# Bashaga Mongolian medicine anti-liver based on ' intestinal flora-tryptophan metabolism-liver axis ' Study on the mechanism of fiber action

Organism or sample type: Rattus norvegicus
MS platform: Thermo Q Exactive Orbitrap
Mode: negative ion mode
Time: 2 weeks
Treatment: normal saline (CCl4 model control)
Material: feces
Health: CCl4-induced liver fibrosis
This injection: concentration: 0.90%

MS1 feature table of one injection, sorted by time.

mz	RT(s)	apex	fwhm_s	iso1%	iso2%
337.1410	180	6.3e4	13	-	-
176.0345	182	3.7e5	13	-	-
303.9767	182	3.6e5	8	-	-
425.1027	182	3.1e5	11	-	-
235.0646	182	3.0e5	21	-	-
441.1223	182	3.0e5	11	-	-
161.0472	182	2.8e5	8	-	-
321.1014	182	2.8e5	32	21	-
289.1118	182	2.6e5	13	-	-
259.0725	182	2.4e5	8	-	-
277.1228	182	2.3e5	13	-	-
281.0707	182	2.3e5	8	-	-
483.0967	182	2.3e5	13	-	-
277.0753	182	2.3e5	13	-	-
289.9983	182	2.1e5	8	-	-
274.0334	182	2.1e5	15	-	-
453.0859	182	2.0e5	8	-	-
329.1607	182	1.9e5	34	-	-
216.0331	182	1.8e5	6	-	-
299.0705	182	1.7e5	13	-	-
247.0643	182	1.6e5	23	-	-
194.9052	182	1.4e5	21	-	-
304.9629	182	1.4e5	8	-	-
566.2171	182	1.3e5	8	-	-
457.1178	182	1.3e5	6	-	-
439.1066	182	1.2e5	8	-	-
134.0600	182	1.2e5	21	-	-
389.0909	182	1.2e5	13	-	-
132.8991	182	1.1e5	23	-	-
335.0807	182	6.4e4	30	-	-
194.0454	182	6.3e4	28	-	-
311.1251	182	5.3e4	41	-	-
287.1139	182	4.3e4	17	-	-
327.1108	182	4.3e4	15	-	-
451.2006	182	4.2e4	17	-	-
175.0603	184	3.8e5	11	-	-
248.0561	184	2.7e5	8	-	-
537.9641	184	2.6e5	8	-	-
201.0763	184	2.6e5	15	-	-
291.0237	184	2.2e5	8	-	-
242.0223	184	2.1e5	8	-	-
147.0315	184	2.1e5	8	-	-
337.0391	184	1.9e5	13	-	-
295.0855	184	1.7e5	8	-	-
330.2037	184	1.3e5	6	-	-
308.0779	184	1.2e5	8	-	-
417.1588	184	1.0e5	21	-	-
263.9814	184	9.4e4	8	-	-
333.1476	184	8.5e4	8	-	-
216.0954	184	4.4e4	13	-	-
255.0874	186	3.8e5	19	-	-
365.1274	186	2.3e5	10	-	-
435.2059	186	2.3e5	15	-	-
373.1768	186	1.9e5	8	-	-
327.1450	186	1.8e5	29	-	-
271.0823	186	1.6e5	8	-	-
370.8815	186	1.5e5	13	-	-
181.0135	186	1.4e5	21	-	-
445.1901	186	1.3e5	17	-	-
391.1979	186	1.1e5	21	-	-
322.9607	186	1.1e5	8	-	-
367.0497	186	1.1e5	17	-	-
256.0697	186	9.7e4	11	-	-
616.2304	186	9.4e4	8	-	-
331.0859	186	9.0e4	17	-	-
459.1698	186	8.9e4	23	-	-
137.8907	186	8.6e4	17	-	-
347.1717	186	6.4e4	28	-	-
345.1559	186	6.2e4	21	-	-
211.0242	188	3.7e5	8	-	-
269.1032	188	3.2e5	8	-	-
135.8937	188	2.1e5	23	-	-
277.1556	188	1.8e5	8	-	-
233.1392	188	1.2e5	13	-	-
553.3227	188	8.7e4	10	-	-
294.0983	188	8.2e4	13	-	-
404.0985	188	5.6e4	17	-	-
411.2036	188	5.6e4	15	-	-
122.0236	188	5.4e4	13	-	-
381.1159	190	3.6e5	8	-	-
276.0184	190	3.4e5	8	-	-
241.0716	190	3.2e5	10	-	-
247.9417	190	3.2e5	8	-	-
633.2944	190	2.9e5	10	-	-
361.1408	190	2.8e5	10	-	-
459.1305	190	2.7e5	8	-	-
279.0908	190	2.7e5	17	-	-
377.2182	190	2.5e5	17	-	-
283.9186	190	2.1e5	8	-	-
327.8579	190	1.8e5	8	-	-
323.1171	190	1.8e5	10	-	-
355.1760	190	1.7e5	45	-	-
486.2541	190	1.5e5	10	-	-
501.1436	190	1.5e5	8	-	-
171.1018	190	1.4e5	15	-	-
123.0440	190	1.3e5	10	-	-
363.1112	190	1.2e5	36	-	-
367.1764	190	1.2e5	13	-	-
535.1456	190	1.1e5	10	-	-
249.9967	190	1.0e5	8	-	-
199.0969	190	9.2e4	21	-	-
303.6068	190	8.9e4	19	-	-
463.1643	190	8.3e4	23	-	-
137.0597	192	3.6e5	13	-	-
427.2338	192	3.5e5	23	34	-
253.1080	192	2.9e5	10	-	-
135.0441	192	2.6e5	8	-	-
275.0598	192	2.6e5	10	-	-
203.1283	192	2.2e5	27	-	-
677.8040	192	2.2e5	8	-	-
297.1343	192	2.0e5	32	-	-
213.0763	192	1.7e5	21	-	-
151.0755	192	1.7e5	8	-	-
317.1605	192	1.6e5	17	-	-
291.1815	192	1.5e5	23	-	-
224.0561	192	1.5e5	15	-	-
362.1453	192	1.5e5	13	-	-
283.0853	192	1.4e5	30	-	-
262.0721	192	1.4e5	19	-	-
234.0565	192	1.4e5	15	-	-
327.0909	192	1.3e5	23	-	-
247.1187	192	1.3e5	15	-	-
315.0910	192	1.1e5	32	-	-
196.0610	192	9.1e4	17	-	-
210.0766	192	8.5e4	21	-	-
285.1345	194	3.7e5	36	-	-
600.3900	194	3.7e5	8	-	-
509.1601	194	3.5e5	10	-	-
473.3233	194	2.9e5	8	-	-
132.0444	194	2.3e5	10	-	-
331.1764	194	2.2e5	29	-	-
665.2829	194	2.1e5	17	-	-
631.2406	194	2.1e5	10	-	-
424.2194	194	2.0e5	8	-	-
449.1457	194	1.8e5	10	-	-
258.0382	194	1.7e5	8	-	-
461.1486	194	1.7e5	27	-	-
671.2752	194	1.7e5	8	-	-
215.1284	194	1.6e5	21	-	-
299.1136	194	1.3e5	21	-	-
313.1294	194	9.2e4	23	-	-
295.6093	194	8.4e4	15	-	-
261.1707	194	8.3e4	8	-	-
231.1235	196	3.7e5	17	-	-
307.1222	196	3.6e5	12	-	-
254.1033	196	3.4e5	12	-	-
275.1503	196	2.7e5	10	-	-
289.9762	196	2.4e5	8	-	-
482.2873	196	2.3e5	15	-	-
239.0921	196	2.2e5	15	-	-
196.0067	196	1.7e5	19	-	-
226.1163	196	1.7e5	15	-	-
151.0390	196	1.6e5	17	-	-
591.2831	196	1.6e5	8	-	-
481.1725	196	1.4e5	8	-	-
252.0335	196	1.2e5	12	-	-
309.1459	196	1.2e5	13	-	-
303.1813	196	9.7e4	27	-	-
153.8676	198	3.7e5	25	-	-
319.2126	198	3.3e5	13	-	-
237.0804	198	3.1e5	17	-	-
431.1743	198	2.8e5	32	-	-
333.1920	198	2.8e5	15	-	-
229.1078	198	2.3e5	27	-	-
155.8646	198	2.3e5	21	-	-
349.1326	198	2.2e5	21	-	-
137.0233	198	2.0e5	17	-	-
429.1951	198	1.7e5	17	-	-
255.1236	198	1.6e5	40	-	-
323.1618	198	1.2e5	15	-	-
470.2609	198	8.5e4	23	-	-
305.1509	198	7.8e4	17	-	-
325.0761	198	6.6e4	10	-	-
289.0753	200	3.5e5	17	-	-
391.1404	200	3.2e5	19	-	-
211.0970	200	2.5e5	11	-	-
399.0838	200	2.3e5	8	-	-
423.2966	200	2.1e5	11	-	-
456.2824	200	1.9e5	11	-	-
393.2865	200	1.8e5	11	-	-
401.1250	200	1.8e5	15	-	-
489.1800	200	1.2e5	25	-	-
435.2601	200	1.2e5	19	-	-
244.0697	200	1.1e5	17	-	-
252.0876	200	1.1e5	19	-	-
379.1428	200	1.1e5	30	-	-
288.6197	200	1.0e5	15	-	-
543.3173	200	9.1e4	15	-	-
395.2076	200	9.0e4	15	-	-
221.0849	200	8.2e4	17	-	-
455.1417	200	6.4e4	8	-	-
348.1663	203	3.4e5	13	-	-
417.1193	203	3.4e5	13	-	-
313.1659	203	3.3e5	30	-	-
579.1509	203	3.3e5	13	-	-
497.3120	203	2.2e5	23	-	-
403.1411	203	1.9e5	26	-	-
449.1848	203	1.9e5	34	-	-
335.1170	203	1.9e5	34	-	-
425.2184	203	1.9e5	32	-	-
375.2027	203	1.6e5	25	-	-
407.2654	203	1.6e5	19	-	-
468.2488	203	1.6e5	8	-	-
373.0946	203	1.5e5	13	-	-
417.1957	203	1.5e5	17	-	-
445.1535	203	1.3e5	40	-	-
236.0721	203	1.2e5	11	-	-
251.0950	203	1.1e5	13	-	-
399.2024	203	1.1e5	45	-	-
535.3120	203	1.0e5	19	-	-
419.2290	203	9.1e4	23	-	-
349.2020	205	3.2e5	15	-	-
419.2110	205	3.1e5	15	-	-
443.0986	205	2.8e5	9	-	-
317.1064	205	2.8e5	17	-	-
249.0800	205	2.7e5	13	-	-
347.2077	205	2.4e5	13	-	-
530.2541	205	2.4e5	11	-	-
353.1273	205	2.3e5	13	-	-
429.1590	205	2.3e5	32	-	-
448.2815	205	2.1e5	11	-	-
227.0922	205	1.5e5	27	-	-
698.8091	205	1.5e5	9	-	-
454.2665	205	1.5e5	30	-	-
309.1346	205	1.3e5	32	-	-
227.0668	205	1.2e5	15	-	-
401.1635	205	1.2e5	34	-	-
417.2127	205	1.2e5	13	-	-
267.0910	205	1.2e5	9	-	-
559.2577	205	1.1e5	13	-	-
511.2912	205	1.1e5	15	-	-
217.1441	205	1.1e5	13	-	-
496.2405	205	1.0e5	13	-	-
315.1449	205	1.0e5	30	-	-
325.1306	205	1.0e5	15	-	-
179.0343	205	1.0e5	15	-	-
467.1953	205	9.9e4	28	-	-
514.2775	205	8.1e4	15	-	-
299.0959	207	3.5e5	11	-	-
283.1186	207	3.1e5	21	-	-
247.1549	207	2.8e5	15	-	-
494.2889	207	2.7e5	9	-	-
357.1920	207	2.5e5	30	-	-
437.3022	207	2.1e5	13	-	-
381.1587	207	1.7e5	19	-	-
273.1345	207	1.6e5	25	-	-
667.2853	207	1.5e5	9	-	-
465.1797	207	1.5e5	17	-	-
415.0489	207	1.4e5	6	-	-
319.1302	207	1.3e5	13	-	-
501.2171	207	1.2e5	19	-	-
410.2396	207	1.0e5	9	-	-
541.3016	207	9.3e4	15	-	-
613.1922	207	9.2e4	17	-	-
417.2494	207	9.1e4	17	-	-
567.3532	207	8.9e4	28	-	-
321.1819	209	3.4e5	9	-	-
383.2079	209	3.1e5	38	-	-
571.2535	209	2.9e5	13	-	-
401.2184	209	2.5e5	51	-	-
311.1501	209	2.5e5	23	-	-
433.1903	209	2.2e5	36	-	-
351.1119	209	2.1e5	19	-	-
211.0605	209	2.1e5	13	-	-
351.2178	209	2.1e5	32	-	-
653.3377	209	1.7e5	9	-	-
415.1421	209	1.5e5	21	-	-
333.1377	209	1.3e5	19	-	-
523.2916	209	1.2e5	34	-	-
327.1815	209	1.1e5	36	-	-
345.1921	209	1.0e5	32	-	-
553.3378	209	9.6e4	23	-	-
419.2653	209	9.3e4	26	-	-
569.2392	209	7.8e4	11	-	-
361.0935	211	3.6e5	19	-	-
385.2233	211	3.3e5	34	-	-
369.2283	211	2.5e5	36	-	-
391.2706	211	2.4e5	32	-	-
405.2496	211	2.4e5	28	-	-
197.0812	211	2.4e5	11	-	-
163.0392	211	2.3e5	15	-	-
489.2707	211	2.2e5	15	-	-
267.1237	211	2.0e5	32	-	-
377.1971	211	2.0e5	19	-	-
495.2958	211	2.0e5	21	-	-
406.2083	211	1.8e5	11	-	-
337.1326	211	1.8e5	15	-	-
633.2442	211	1.7e5	9	-	-
513.3074	211	1.6e5	15	-	-
473.1851	211	1.5e5	23	-	-
597.1609	211	1.5e5	6	-	-
619.2778	211	1.4e5	11	-	-
399.1480	211	1.4e5	9	-	-
437.2206	211	1.2e5	28	-	-
452.2505	211	1.2e5	30	-	-
421.2812	211	1.2e5	23	-	-
341.1601	211	1.2e5	26	-	-
574.3049	211	1.2e5	17	-	-
425.1848	211	1.2e5	34	-	-
545.2790	211	1.2e5	30	-	-
599.1760	211	1.2e5	9	-	-
379.1766	211	1.1e5	26	-	-
555.2628	211	1.0e5	32	-	-
371.1156	211	1.0e5	15	-	-
471.1693	211	9.4e4	28	-	-
431.0441	213	3.6e5	6	-	-
297.1707	213	2.9e5	32	-	-
391.1041	213	2.2e5	11	-	-
571.2192	213	2.2e5	13	-	-
489.0494	213	2.1e5	9	-	-
373.1870	213	1.9e5	28	-	-
317.1507	213	1.7e5	9	-	-
437.2540	213	1.3e5	28	-	-
447.1691	213	1.2e5	30	-	-
253.1445	213	9.5e4	30	-	-
433.2443	213	9.3e4	24	-	-
365.2333	215	3.6e5	13	-	-
319.1221	215	3.3e5	17	-	-
195.1019	215	3.0e5	6	-	-
315.1814	215	2.9e5	42	-	-
279.0910	215	2.8e5	9	-	-
337.1658	215	2.1e5	13	-	-
631.2397	215	2.0e5	24	-	-
293.1067	215	1.8e5	13	-	-
452.1199	215	1.6e5	9	-	-
551.3230	215	1.6e5	15	-	-
343.1763	215	1.5e5	21	-	-
557.2785	215	1.4e5	19	-	-
499.3283	215	1.3e5	17	-	-
409.2594	215	1.2e5	19	-	-
421.1874	215	9.2e4	9	-	-
472.1730	215	7.3e4	9	-	-
371.1713	215	7.2e4	15	-	-
435.2391	215	7.1e4	24	-	-
235.0644	217	3.8e5	11	-	-
651.2917	217	3.7e5	9	-	-
339.1814	217	3.6e5	19	-	-
265.1446	217	3.6e5	15	-	-
381.2285	217	3.4e5	11	-	-
513.3436	217	3.2e5	21	32	-
881.3974	217	3.2e5	9	-	-
687.2704	217	3.0e5	9	-	-
481.3172	217	3.0e5	22	30	-
387.1493	217	3.0e5	19	-	-
615.2448	217	2.7e5	15	-	-
514.2837	217	2.5e5	6	-	-
279.1237	217	2.2e5	17	-	-
324.1325	217	2.0e5	19	-	-
525.3070	217	2.0e5	28	51	-
539.3224	217	1.9e5	30	-	-
225.0764	217	1.7e5	11	-	-
419.2439	217	1.5e5	37	-	-
483.2376	217	1.5e5	9	-	-
533.2961	217	1.5e5	26	-	-
413.1640	217	1.5e5	32	-	-
629.2237	217	1.5e5	9	-	-
714.2873	217	1.5e5	9	-	-
419.1846	217	1.4e5	15	-	-
507.2964	217	1.3e5	28	-	-
537.3070	217	1.2e5	32	-	-
259.1817	217	1.2e5	15	-	-
438.2711	217	1.1e5	28	-	-
329.1971	217	1.1e5	28	-	-
407.2080	217	1.1e5	30	-	-
543.2634	217	1.0e5	21	-	-
569.2039	217	9.9e4	13	-	-
273.0981	217	9.8e4	11	-	-
386.2273	217	8.2e4	9	-	-
369.1920	217	8.0e4	17	-	-
397.2233	217	6.3e4	19	-	-
343.1191	220	3.7e5	11	-	-
409.2232	220	3.7e5	24	26	-
269.1396	220	3.0e5	36	21	-
419.0807	220	2.8e5	11	-	-
341.1970	220	2.8e5	32	-	-
599.2136	220	2.8e5	13	-	-
515.3125	220	1.9e5	11	-	-
482.2610	220	1.7e5	11	-	-
431.2293	220	1.6e5	22	-	-
408.2241	220	1.6e5	21	-	-
377.2911	220	1.5e5	9	-	-
222.0927	220	1.3e5	32	-	-
355.2494	220	1.2e5	11	-	-
238.1084	220	1.0e5	13	-	-
455.1747	220	9.1e4	26	-	-
257.1758	220	8.3e4	11	-	-
353.1972	220	8.0e4	17	-	-
581.1665	222	2.9e5	13	40	-
301.1446	222	1.6e5	6	-	-
637.2764	222	1.2e5	11	-	-
451.2005	222	8.4e4	30	-	-
197.1177	222	8.0e4	9	-	-
135.9699	224	2.7e5	24	-	-
155.1068	224	2.6e5	11	-	-
430.2268	224	2.5e5	19	-	-
537.3434	224	1.9e5	19	-	-
569.2790	224	1.8e5	32	-	-
325.2021	224	1.7e5	19	-	-
390.1676	224	1.5e5	28	-	-
519.3172	224	1.5e5	30	-	-
